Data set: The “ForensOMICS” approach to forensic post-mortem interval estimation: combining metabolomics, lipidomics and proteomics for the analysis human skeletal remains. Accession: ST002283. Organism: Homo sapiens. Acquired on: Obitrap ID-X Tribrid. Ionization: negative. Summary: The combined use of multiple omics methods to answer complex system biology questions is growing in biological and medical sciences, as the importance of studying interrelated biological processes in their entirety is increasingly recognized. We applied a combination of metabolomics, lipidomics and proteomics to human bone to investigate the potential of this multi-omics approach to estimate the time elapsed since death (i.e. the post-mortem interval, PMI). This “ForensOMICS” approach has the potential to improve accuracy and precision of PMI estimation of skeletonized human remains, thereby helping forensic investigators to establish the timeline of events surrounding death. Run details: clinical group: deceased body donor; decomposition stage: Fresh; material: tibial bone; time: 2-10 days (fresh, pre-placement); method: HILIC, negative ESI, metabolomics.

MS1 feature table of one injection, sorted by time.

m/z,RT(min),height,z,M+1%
849.602,7.15,3.8e4,-,-
797.590,7.15,3.7e4,-,-
919.684,7.16,2.1e5,1,60
384.933,7.16,1.2e5,-,-
835.588,7.16,7.6e4,-,-
411.268,7.16,7.6e4,-,-
438.287,7.16,7.3e4,-,-
617.508,7.16,6.2e4,1,59
477.267,7.16,5.7e4,-,-
1013.729,7.16,5.6e4,1,84
762.561,7.16,4.8e4,-,-
645.484,7.16,4.2e4,-,-
829.502,7.16,4.0e4,-,-
477.155,7.16,3.7e4,-,-
446.904,7.17,1.3e5,-,-
786.561,7.18,9.7e4,1,39
600.518,7.18,8.2e4,1,48
590.489,7.18,7.1e4,-,-
527.287,7.19,6.4e4,-,-
559.305,7.19,5.8e4,-,-
796.595,7.19,5.3e4,-,-
672.503,7.19,4.7e4,-,-
886.611,7.19,4.5e4,-,-
967.605,7.19,4.5e4,-,-
722.510,7.20,1.8e5,1,45
648.368,7.20,1.3e5,-,-
801.547,7.20,9.1e4,-,-
675.387,7.20,9.1e4,1,54
871.661,7.20,8.9e4,1,57
892.655,7.20,8.5e4,-,-
838.594,7.20,8.4e4,1,53
854.588,7.20,6.3e4,-,-
878.592,7.20,4.8e4,-,-
508.874,7.20,4.4e4,-,-
491.248,7.20,4.1e4,-,-
1017.724,7.20,4.1e4,-,-
831.558,7.20,4.0e4,-,-
781.571,7.20,4.0e4,-,-
667.512,7.21,1.1e5,1,52
633.341,7.21,5.5e4,-,-
